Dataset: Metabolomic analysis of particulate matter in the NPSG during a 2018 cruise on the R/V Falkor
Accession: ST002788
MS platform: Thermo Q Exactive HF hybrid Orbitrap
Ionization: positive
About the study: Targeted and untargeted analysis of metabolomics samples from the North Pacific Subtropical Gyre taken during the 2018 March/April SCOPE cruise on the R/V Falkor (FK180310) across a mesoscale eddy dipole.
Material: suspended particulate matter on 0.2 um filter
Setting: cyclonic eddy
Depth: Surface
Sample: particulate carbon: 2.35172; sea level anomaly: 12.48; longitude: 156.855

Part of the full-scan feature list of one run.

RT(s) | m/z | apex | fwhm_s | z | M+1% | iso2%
122 | 297.131 | 1.1e5 | 129 | - | - | -
122 | 216.159 | 1.1e5 | 4 | - | - | -
122 | 214.144 | 1.0e5 | 152 | - | - | -
122 | 261.133 | 1.0e5 | 14 | - | - | -
122 | 225.149 | 9.2e4 | 282 | - | - | -
122 | 229.107 | 9.0e4 | 208 | - | - | -
122 | 313.126 | 8.5e4 | 118 | - | - | -
122 | 207.102 | 8.3e4 | 58 | - | - | -
122 | 315.142 | 8.1e4 | 22 | - | - | -
122 | 203.092 | 7.9e4 | 212 | - | - | -
122 | 281.137 | 7.6e4 | 265 | - | - | -
122 | 323.147 | 7.6e4 | 29 | - | - | -
122 | 240.123 | 6.6e4 | 128 | - | - | -
122 | 265.143 | 6.5e4 | 91 | - | - | -
122 | 208.133 | 6.2e4 | 5 | - | - | -
122 | 236.149 | 6.2e4 | 37 | - | - | -
122 | 359.168 | 6.0e4 | 7 | - | - | -
122 | 317.160 | 5.9e4 | 26 | - | - | -
122 | 133.086 | 5.7e4 | 4 | - | - | -
122 | 122.105 | 5.5e4 | 5 | - | - | -
122 | 256.155 | 5.4e4 | 10 | - | - | -
122 | 107.050 | 5.2e4 | 26 | - | - | -
122 | 402.249 | 4.8e4 | 14 | - | - | -
122 | 85.029 | 4.7e4 | 36 | - | - | -
123 | 165.091 | 3.2e5 | 248 | - | - | -
123 | 264.144 | 1.9e5 | 17 | - | - | -
123 | 181.086 | 1.8e5 | 235 | - | - | -
123 | 213.112 | 1.8e5 | 257 | - | - | -
123 | 167.070 | 1.8e5 | 232 | - | - | -
123 | 210.160 | 1.8e5 | 5 | - | - | -
123 | 187.097 | 1.5e5 | 42 | - | - | -
123 | 227.175 | 1.3e5 | 5 | - | - | -
123 | 180.102 | 1.3e5 | 287 | - | - | -
123 | 299.148 | 1.3e5 | 258 | - | - | -
123 | 258.134 | 1.3e5 | 261 | - | - | -
123 | 187.144 | 1.2e5 | 7 | - | - | -
123 | 245.139 | 1.1e5 | 203 | - | - | -
123 | 199.133 | 1.1e5 | 55 | - | - | -
123 | 242.139 | 1.1e5 | 250 | - | - | -
123 | 227.089 | 9.7e4 | 19 | - | - | -
123 | 202.108 | 9.6e4 | 37 | - | - | -
123 | 225.123 | 9.3e4 | 36 | - | - | -
123 | 210.113 | 9.2e4 | 180 | - | - | -
123 | 272.149 | 7.9e4 | 293 | - | - | -
123 | 284.149 | 7.2e4 | 71 | - | - | -
123 | 258.170 | 7.0e4 | 41 | - | - | -
123 | 220.118 | 6.7e4 | 78 | - | - | -
123 | 269.100 | 6.6e4 | 18 | - | - | -
123 | 216.123 | 6.6e4 | 126 | - | - | -
123 | 205.122 | 6.4e4 | 76 | - | - | -
123 | 300.181 | 6.3e4 | 69 | - | - | -
123 | 198.113 | 6.0e4 | 38 | - | - | -
123 | 259.154 | 5.9e4 | 50 | - | - | -
123 | 126.092 | 5.8e4 | 21 | - | - | -
123 | 274.129 | 5.2e4 | 7 | - | - | -
123 | 97.102 | 5.1e4 | 16 | - | - | -
124 | 185.081 | 2.6e5 | 13 | - | - | -
124 | 153.055 | 2.5e5 | 12 | - | - | -
124 | 155.070 | 2.4e5 | 245 | - | - | -
124 | 154.086 | 1.3e5 | 289 | - | - | -
124 | 121.065 | 1.2e5 | 229 | - | - | -
124 | 226.108 | 1.1e5 | 7 | - | - | -
124 | 173.081 | 9.9e4 | 42 | - | - | -
124 | 232.118 | 9.5e4 | 22 | - | - | -
124 | 83.050 | 8.5e4 | 256 | - | - | -
124 | 178.086 | 7.3e4 | 5 | - | - | -
124 | 184.133 | 5.7e4 | 6 | - | - | -
124 | 218.102 | 5.6e4 | 27 | - | - | -
125 | 228.123 | 1.3e5 | 52 | - | - | -
125 | 214.107 | 5.7e4 | 39 | - | - | -
125 | 137.984 | 4.5e4 | 19 | - | - | -
126 | 212.128 | 1.9e5 | 82 | - | - | -
126 | 247.167 | 9.7e4 | 9 | - | - | -
129 | 90.055 | 4.9e4 | 29 | - | - | -
129 | 88.051 | 4.8e4 | 6 | - | - | -
130 | 171.065 | 1.8e5 | 39 | - | - | -
130 | 168.123 | 1.4e5 | 22 | - | - | -
130 | 142.052 | 7.4e4 | 67 | - | - | -
130 | 122.970 | 4.9e4 | 13 | - | - | -
130 | 432.259 | 4.2e4 | 15 | - | - | -
131 | 172.097 | 8.9e4 | 257 | - | - | -
131 | 82.538 | 5.9e4 | 34 | - | - | -
131 | 404.228 | 5.7e4 | 11 | - | - | -
131 | 140.107 | 4.8e4 | 9 | - | - | -
131 | 89.108 | 4.7e4 | 20 | - | - | -
131 | 169.069 | 4.6e4 | 20 | - | - | -
133 | 85.077 | 5.2e4 | 28 | - | - | -
133 | 323.147 | 5.1e4 | 8 | - | - | -
133 | 137.133 | 4.1e4 | 8 | - | - | -
133 | 174.113 | 1.2e5 | 200 | - | - | -
133 | 212.149 | 9.3e4 | 4 | - | - | -
133 | 178.086 | 6.4e4 | 6 | - | - | -
134 | 110.072 | 1.5e5 | 81 | - | - | -
134 | 194.085 | 9.3e4 | 196 | - | - | -
134 | 94.547 | 6.8e4 | 122 | - | - | -
134 | 102.034 | 5.9e4 | 21 | - | - | -
134 | 88.040 | 5.9e4 | 15 | - | - | -
134 | 315.301 | 4.9e4 | 18 | - | - | -
134 | 173.082 | 4.8e4 | 4 | - | - | -
135 | 223.094 | 2.0e5 | 24 | - | - | -
135 | 190.107 | 1.9e5 | 201 | - | - | -
135 | 100.025 | 1.3e5 | 57 | - | - | -
135 | 166.046 | 1.3e5 | 40 | - | - | -
135 | 143.049 | 1.0e5 | 122 | - | - | -
135 | 149.931 | 1.0e5 | 14 | - | - | -
135 | 106.066 | 8.6e4 | 76 | - | - | -
135 | 225.207 | 8.3e4 | 164 | - | - | -
135 | 165.071 | 6.5e4 | 22 | - | - | -
135 | 184.097 | 6.3e4 | 50 | - | - | -
135 | 244.118 | 6.2e4 | 88 | - | - | -
135 | 206.139 | 6.1e4 | 22 | - | - | -
135 | 181.031 | 5.8e4 | 11 | - | - | -
135 | 147.092 | 5.6e4 | 12 | - | - | -
135 | 118.123 | 5.4e4 | 27 | - | - | -
135 | 103.087 | 4.9e4 | 18 | - | - | -
135 | 464.845 | 4.9e4 | 17 | - | - | -
135 | 187.945 | 4.7e4 | 7 | - | - | -
135 | 111.067 | 4.2e4 | 22 | - | - | -
135 | 140.071 | 4.0e4 | 5 | - | - | -
136 | 157.170 | 4.9e4 | 15 | - | - | -
136 | 158.081 | 4.4e4 | 8 | - | - | -
137 | 147.080 | 8.6e4 | 134 | - | - | -
137 | 398.872 | 4.5e4 | 15 | - | - | -
138 | 298.097 | 8.1e4 | 25 | - | - | -
140 | 142.086 | 5.1e4 | 22 | - | - | -
141 | 188.942 | 4.4e4 | 20 | - | - | -
142 | 200.128 | 1.3e5 | 62 | - | - | -
142 | 314.185 | 9.6e4 | 25 | - | - | -
142 | 341.104 | 4.8e4 | 20 | - | - | -
143 | 83.086 | 4.8e4 | 12 | - | - | -
143 | 84.056 | 4.5e4 | 24 | - | - | -
143 | 158.027 | 4.1e4 | 6 | - | - | -
144 | 79.022 | 1.5e5 | 24 | - | - | -
144 | 192.096 | 5.0e4 | 5 | - | - | -
144 | 140.107 | 4.5e4 | 19 | - | - | -
144 | 388.196 | 4.3e4 | 8 | - | - | -
145 | 115.123 | 6.3e4 | 46 | - | - | -
145 | 135.097 | 5.6e4 | 12 | - | - | -
145 | 164.107 | 5.1e4 | 36 | - | - | -
145 | 220.154 | 4.8e4 | 8 | - | - | -
145 | 434.275 | 4.4e4 | 16 | - | - | -
147 | 260.113 | 2.9e5 | 22 | - | - | -
147 | 87.056 | 4.9e4 | 25 | - | - | -
147 | 357.099 | 9.3e4 | 227 | - | - | -
147 | 385.221 | 4.8e4 | 11 | - | - | -
147 | 127.050 | 4.3e4 | 6 | - | - | -
148 | 126.092 | 5.0e4 | 7 | - | - | -
148 | 187.144 | 4.8e4 | 6 | - | - | -
148 | 167.154 | 4.6e4 | 9 | - | - | -
148 | 85.029 | 4.4e4 | 13 | - | - | -
148 | 278.196 | 4.4e4 | 4 | - | - | -
148 | 309.168 | 4.3e4 | 16 | - | - | -
148 | 427.231 | 4.2e4 | 9 | - | - | -
149 | 302.160 | 1.1e5 | 294 | - | - | -
149 | 213.099 | 1.0e5 | 229 | - | - | -
149 | 281.174 | 5.8e4 | 20 | - | - | -
149 | 297.050 | 4.8e4 | 24 | - | - | -
149 | 278.211 | 4.5e4 | 9 | - | - | -
149 | 102.128 | 3.9e4 | 8 | - | - | -
150 | 97.076 | 2.6e5 | 34 | - | - | -
150 | 116.118 | 8.9e4 | 102 | - | - | -
150 | 310.310 | 5.5e4 | 16 | - | - | -
150 | 105.045 | 4.4e4 | 8 | - | - | -
150 | 107.049 | 4.2e4 | 26 | - | - | -
150 | 231.159 | 4.0e4 | 7 | - | - | -
154 | 268.154 | 4.9e4 | 26 | - | - | -
155 | 97.040 | 1.2e5 | 24 | - | - | -
155 | 289.165 | 6.2e4 | 41 | - | - | -
155 | 96.045 | 5.8e4 | 31 | - | - | -
155 | 367.173 | 5.3e4 | 16 | - | - | -
155 | 381.231 | 4.7e4 | 9 | - | - | -
155 | 140.071 | 4.4e4 | 7 | - | - | -
156 | 168.096 | 6.3e4 | 18 | - | - | -
156 | 220.154 | 4.4e4 | 7 | - | - | -
157 | 105.045 | 4.2e4 | 14 | - | - | -
157 | 424.254 | 4.1e4 | 9 | - | - | -
157 | 355.211 | 3.9e4 | 9 | - | - | -
158 | 256.263 | 4.6e4 | 18 | - | - | -
158 | 277.199 | 4.1e4 | 7 | - | - | -
159 | 71.050 | 6.3e4 | 30 | - | - | -
159 | 167.093 | 5.1e4 | 16 | - | - | -
159 | 148.097 | 4.8e4 | 17 | - | - | -
160 | 175.039 | 1.7e5 | 18 | - | - | -
163 | 188.128 | 2.4e5 | 249 | - | - | -
163 | 131.075 | 1.3e5 | 19 | - | - | -
163 | 221.153 | 4.5e4 | 42 | - | - | -
163 | 309.131 | 4.5e4 | 7 | - | - | -
163 | 354.212 | 4.5e4 | 9 | - | - | -
163 | 230.175 | 4.3e4 | 12 | - | - | -
164 | 194.118 | 1.9e5 | 294 | - | - | -
164 | 432.259 | 5.4e4 | 19 | - | - | -
164 | 165.071 | 4.7e4 | 8 | - | - | -
165 | 142.123 | 8.2e4 | 89 | - | - | -
165 | 102.034 | 6.0e4 | 24 | - | - | -
165 | 448.254 | 4.9e4 | 42 | - | - | -
165 | 236.149 | 4.4e4 | 6 | - | - | -
165 | 116.079 | 3.9e4 | 9 | - | - | -
165 | 241.003 | 3.9e4 | 5 | - | - | -
166 | 231.116 | 6.7e4 | 195 | - | - | -
166 | 319.195 | 5.8e4 | 48 | - | - | -
